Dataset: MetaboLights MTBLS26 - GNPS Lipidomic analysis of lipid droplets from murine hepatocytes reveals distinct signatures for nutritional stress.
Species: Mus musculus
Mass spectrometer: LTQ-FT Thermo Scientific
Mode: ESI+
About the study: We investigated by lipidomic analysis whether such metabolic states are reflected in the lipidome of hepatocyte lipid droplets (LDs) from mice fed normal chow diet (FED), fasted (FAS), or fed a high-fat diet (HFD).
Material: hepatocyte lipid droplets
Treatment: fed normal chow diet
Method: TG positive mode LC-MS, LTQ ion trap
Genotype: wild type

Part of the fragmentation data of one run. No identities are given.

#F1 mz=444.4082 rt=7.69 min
mz        Int.
376.8045  1000
375.7739  652
427.1541  446
309.0993  329
398.8989  289
397.7418  203
426.2159  149
371.3566  117
173.0919  116
222.0950  93
359.8600  89
240.9055  86
388.3662  85
384.9607  71
208.2235  69
356.9603  62
370.3124  61
283.1265  58
384.1388  48
381.2287  47
298.7273  28
318.0000  23
369.1818  23
408.0909  23

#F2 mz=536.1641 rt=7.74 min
mz        Int.
518.8232  1000
281.0815  527
502.7968  395
518.2076  60
467.9086  31
221.1623  13
297.0373  12
399.9758  11

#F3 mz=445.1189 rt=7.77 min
mz        Int.
428.9533  1000
376.6611  320
341.0543  106
308.6669  64
427.2941  31
240.9282  27
398.6833  20
426.3069  18
428.2136  17
295.0392  16
362.8513  16
358.7339  15
217.0012  13

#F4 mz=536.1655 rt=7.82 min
mz        Int.
518.7108  1000
280.9784  562
502.8428  345
519.2260  98
298.8259  43
467.8400  36
221.1548  18
450.7839  15
503.4786  11

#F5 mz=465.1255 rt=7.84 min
mz        Int.
396.7763  1000
447.9431  395
171.1608  309
447.2339  306
418.9234  275
329.1043  154
397.4062  98
420.1147  69
404.7209  66
406.1783  61
252.1345  57
330.9610  51
406.9241  51
180.1433  46
337.1465  39
179.1357  34
360.9603  34
180.9475  32
251.0405  30
165.1818  22
379.2727  16
422.8182  14
396.1818  14

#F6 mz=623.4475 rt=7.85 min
mz        Int.
184.0733  1000
185.0410  224
554.8290  110
486.8819  82
424.1485  44
540.8240  21
600.7338  16
472.7758  16
555.7709  14
496.8637  14
166.1375  12
542.0433  11

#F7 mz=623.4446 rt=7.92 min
mz        Int.
184.0494  1000
185.0976  230
554.6579  196
486.6924  147
472.9853  67
555.6776  50
606.3127  28
540.6873  23
538.1298  22
488.0510  18
565.1349  16
316.9536  16
422.9535  15

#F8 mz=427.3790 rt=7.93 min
mz        Int.
268.8679  1000
129.0967  627
287.0853  366
358.8460  228
409.3806  147
290.9438  112
140.9912  84
300.9074  58
366.9949  55
418.3697  51
185.1534  37
314.8222  23
324.3075  22
135.1813  19
342.8719  14
383.9594  13
368.3231  13
406.7733  13
309.0425  12
251.2210  12
381.0518  12
408.8694  12
264.9640  11
359.9274  11

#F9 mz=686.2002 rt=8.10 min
mz        Int.
431.0117  1000
428.9043  238
341.0150  230
430.0321  200
343.0673  197
357.1453  137
617.7548  103
355.1170  85
429.5237  85
342.0919  79
356.0014  44
209.1951  38
549.7358  34
269.1790  26
221.0374  22
222.2346  20
514.1345  20
207.7724  19
490.0501  17
414.9599  14
325.0436  13
669.3159  13

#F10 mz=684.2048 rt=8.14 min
mz        Int.
428.9215  1000
341.0305  316
355.0406  158
615.6573  35
281.0793  31
221.2163  27
557.7651  23
637.8335  20
207.1084  19
547.8314  17
267.0833  17
358.6989  16
667.0875  12
325.0076  11

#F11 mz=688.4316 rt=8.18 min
mz        Int.
431.0634  1000
432.9946  961
431.9664  894
343.0980  538
642.0898  328
342.1849  256
609.5023  213
671.2292  171
357.3156  164
552.6874  160
344.1274  134
476.3269  130
653.7668  128
344.8618  106
619.2291  106
223.2727  71
299.0909  62
506.9091  49

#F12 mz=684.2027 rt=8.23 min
mz        Int.
428.9396  1000
341.0462  353
355.0978  201
267.0602  66
502.9717  42
221.2379  39
281.1765  36
324.9448  29
557.8429  28
667.2844  27
444.9589  25
666.5906  18
358.9640  16
576.9620  13
615.8235  11
547.6782  11

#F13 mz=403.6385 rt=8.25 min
mz        Int.
334.8904  1000
329.0015  278
276.7802  135
267.0881  122
336.0132  95
386.3090  87
189.9935  81
151.0964  76
385.3276  71
347.3246  69
382.9650  53
235.9633  40
330.2246  39
284.0788  38
303.1375  31
188.8182  15

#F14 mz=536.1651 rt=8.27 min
mz        Int.
518.8170  1000
280.9994  561
502.8412  344
518.1467  44
221.1035  26
467.9034  24
415.0464  16
341.1153  13
297.0332  11

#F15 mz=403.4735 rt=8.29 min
mz        Int.
334.9154  1000
266.8565  210
275.0421  155
335.8301  137
329.0767  91
189.9982  78
386.3100  76
189.2200  74
320.8875  67
345.0010  66
298.9996  57
358.1453  52
265.9969  50
357.0457  44
252.9533  40
385.1431  36
343.0416  35
236.2174  35
318.0444  34
227.1360  33
283.3202  32
165.1333  28
272.7273  19
304.9091  17
261.1818  17
290.8182  15
216.9091  14
188.0909  13
284.0909  13

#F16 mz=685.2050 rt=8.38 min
mz        Int.
429.9554  1000
428.9458  634
340.9877  354
342.0101  184
616.6951  129
548.4374  126
356.0758  102
355.0024  94
667.3344  77
222.1602  49
267.0090  46
495.5378  40
359.6992  23
639.7709  20
579.3181  18
556.9651  15
666.6912  14
268.0549  14

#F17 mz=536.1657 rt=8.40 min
mz        Int.
518.7757  1000
280.9773  573
502.8905  391
518.1235  52
467.8779  45
298.6997  44
515.8533  11

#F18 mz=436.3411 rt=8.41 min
mz        Int.
390.8250  1000
222.8217  154
391.3273  117
367.8318  95
368.9106  69
419.2283  25
149.0927  15
278.8698  13
418.2295  11
375.9112  11

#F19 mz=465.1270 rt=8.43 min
mz        Int.
397.0085  1000
419.0723  882
447.3678  340
448.0456  260
329.1437  214
309.0168  126
382.7340  118
429.7194  95
352.9607  64
239.1390  49
303.0401  48
338.9516  48
306.1374  42
446.4105  41
304.7273  25
420.0000  24
148.8182  23
349.0909  22
379.9091  20
337.3636  20

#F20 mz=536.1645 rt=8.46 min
mz        Int.
518.7441  1000
281.0646  508
502.7922  407
298.6883  49
519.3084  43
517.2026  24
467.9153  23
221.0739  21
399.7823  12

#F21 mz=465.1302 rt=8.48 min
mz        Int.
396.8124  1000
419.1896  436
447.8987  411
171.1797  319
446.3170  225
328.8745  165
271.1329  107
397.9974  92
283.1407  55
152.1383  51
406.9480  47
423.2284  43
276.8571  41
349.4088  36
263.0909  26

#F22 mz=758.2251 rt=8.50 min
mz        Int.
281.1143  1000
341.0023  268
428.9803  253
502.9216  221
298.6726  106
355.0272  88
265.3021  79
689.4864  62
339.0423  23
501.2347  23
482.2727  12
415.1818  11
621.7273  10
221.1818  10

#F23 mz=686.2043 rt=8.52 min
mz        Int.
431.0361  1000
343.0934  331
429.0170  322
429.9341  322
341.0760  252
357.1544  159
341.9788  143
356.0023  88
355.2688  88
627.9182  67
617.8691  61
668.5037  55
283.1941  49
286.0064  41
447.0059  35
639.7032  32
208.7727  32
437.0374  31
267.0003  31
401.9468  30
652.6866  29
510.6724  25
281.3282  24
205.0450  23
496.3133  23
504.7787  22
550.0468  21
190.9523  20
444.8182  15
360.0000  11

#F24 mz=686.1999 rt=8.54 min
mz        Int.
430.8993  1000
343.0644  289
430.0262  252
341.0509  146
354.9599  120
356.1133  120
357.1313  118
429.1688  114
341.9709  80
221.2153  68
268.9393  44
668.0826  42
325.0087  42
668.8238  40
549.8207  29
559.7728  20
669.7617  19
373.0543  18
283.1358  14
617.7683  13

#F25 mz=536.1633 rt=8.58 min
mz        Int.
518.7956  1000
281.0308  496
502.8092  310
467.8687  20
296.9499  16
221.1445  12

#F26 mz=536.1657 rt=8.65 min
mz        Int.
518.7480  1000
280.9994  466
502.8113  350
519.3157  46
467.8325  42
221.0733  22
223.1075  10

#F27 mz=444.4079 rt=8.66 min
mz        Int.
376.7998  1000
375.8429  404
427.1324  390
307.9200  299
426.1978  229
231.0312  180
308.9297  146
360.7299  88
398.6801  70
361.9579  62
263.0389  55
383.8656  55
387.0000  30
311.3636  23
328.9091  23
362.8182  23
218.0909  22
216.8182  20

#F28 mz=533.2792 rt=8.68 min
mz        Int.
464.8031  1000
396.8710  399
407.0995  250
515.3700  147
404.7129  136
524.4930  114
465.7110  106
488.4038  85
514.5883  83
434.2292  74
487.1402  69
473.2296  66
405.3138  53
278.9540  48
305.0909  37
271.0909  29
471.4546  28
363.9091  24
205.0909  24
490.8182  24

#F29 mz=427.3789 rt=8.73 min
mz        Int.
268.9143  1000
129.0697  612
287.1158  333
358.9385  279
409.3415  121
111.1153  100
290.9583  70
315.0331  53
203.1511  40
383.0247  39
301.0290  34
147.1713  25
165.1843  23
173.0810  23
185.2359  21
251.2723  19
391.7258  17
409.9032  15
383.8642  15
418.1790  15
316.2413  12
325.3261  11
292.0459  11
342.9565  11
221.1349  11

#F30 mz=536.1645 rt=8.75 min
mz        Int.
518.7599  1000
281.0686  524
503.0193  347
467.8525  50
502.3586  48
298.8744  43
298.3380  31
221.1340  17
297.0153  14
414.9491  11
491.3743  10

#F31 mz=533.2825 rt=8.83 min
mz        Int.
464.8187  1000
396.9271  422
472.9160  215
364.8913  137
515.7349  100
474.9460  88
487.0497  62
512.4928  60
331.3098  56
489.2727  37
394.8182  29
514.9091  28
317.9091  27
223.0000  24
488.3636  23

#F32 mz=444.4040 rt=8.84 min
mz        Int.
376.8296  1000
426.9823  426
426.2336  346
307.9213  193
397.9393  166
375.7933  157
409.1409  74
240.9606  61
292.7752  59
227.1377  54
358.8647  53
402.2727  33
332.8182  31
374.9091  29
385.9091  28
399.1818  26
327.0000  25
229.0000  24
317.8182  24
258.9091  24

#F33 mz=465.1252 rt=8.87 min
mz        Int.
419.1088  1000
396.7500  584
171.2077  419
447.9814  373
447.2014  348
404.9828  147
328.8793  114
251.9875  113
372.7314  96
406.8654  89
261.0416  73
305.0489  65
383.1273  59
247.0490  54
316.8604  48
420.1353  47
346.8647  40
315.0000  24
283.1818  24
303.0000  24
321.1818  23
397.3636  21

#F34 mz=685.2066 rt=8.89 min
mz        Int.
429.9784  1000
428.9469  571
341.9603  346
354.9883  278
341.0108  246
355.9896  152
616.7825  94
445.9784  41
548.8742  35
267.0103  23
324.9623  22
554.3180  18
535.8719  18
296.0442  17
444.7678  17
626.5058  16
281.2169  16
667.6796  14

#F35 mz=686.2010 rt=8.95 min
mz        Int.
430.9684  1000
429.9563  363
428.9978  349
343.0397  283
341.0656  269
357.0577  213
342.1423  186
355.0222  176
549.8809  92
356.2339  84
668.7277  53
371.3618  45
669.3608  39
326.1784  36
617.8240  32
269.2338  28
667.6820  27
372.9545  25
368.3133  24
280.9608  24
297.3169  21
514.2742  21
628.4063  20
568.2728  13
488.4546  12
283.1818  12
360.3636  12
494.4546  10

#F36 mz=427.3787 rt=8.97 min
mz        Int.
268.8369  1000
129.0602  411
287.0713  406
358.7870  231
111.0735  132
290.9268  77
141.0145  63
324.3343  54
300.9076  53
409.3563  50
251.1445  42
147.1464  40
297.0166  37
276.8954  34
314.9699  29
371.1696  29
391.2826  21
359.8421  20
202.9973  18
291.9026  18
219.1332  12
392.1364  12
245.1257  11
310.8550  10

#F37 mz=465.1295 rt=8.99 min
mz        Int.
396.7084  1000
448.0130  509
446.8144  346
171.2185  337
397.2144  228
418.8783  223
420.1442  135
282.9546  94
226.8165  92
302.3151  64
419.3969  62
291.1333  57
271.1338  48
328.6908  40
405.1818  18
315.0909  16
159.0909  16

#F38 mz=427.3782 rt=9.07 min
mz        Int.
268.9614  1000
286.9704  435
129.0485  390
358.8299  211
111.1376  155
409.4286  71
290.8382  52
233.0454  40
268.2079  39
146.9791  33
380.8666  32
344.9155  30
141.1116  27
418.1959  27
324.6884  24
185.1743  22
359.9484  21
410.1985  20
301.0443  13

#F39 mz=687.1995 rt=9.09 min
mz        Int.
432.0620  1000
430.8939  617
429.9753  609
550.7484  590
618.4966  447
645.0959  213
357.1097  210
357.9021  174
669.1975  146
640.8188  130
560.6436  118
342.1684  115
356.1789  110
558.9581  108
343.1804  107
341.0231  98
223.2283  86
360.4045  82
361.6788  71
208.0474  68
229.0525  64
291.3215  63
331.2245  57
505.9498  53
579.8182  25

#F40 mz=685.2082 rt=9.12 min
mz        Int.
429.9250  1000
428.9518  550
341.0231  312
356.0807  224
341.9154  200
616.7058  130
355.0412  93
556.4007  55
548.8603  55
667.6536  34
266.9130  26
481.0906  25
313.1817  24
221.0897  20
268.1740  20
281.0924  19
370.8598  15
578.0468  14
565.9645  14
666.4149  13
207.0444  12
624.8677  12
513.4082  12
325.0410  11
281.9541  10
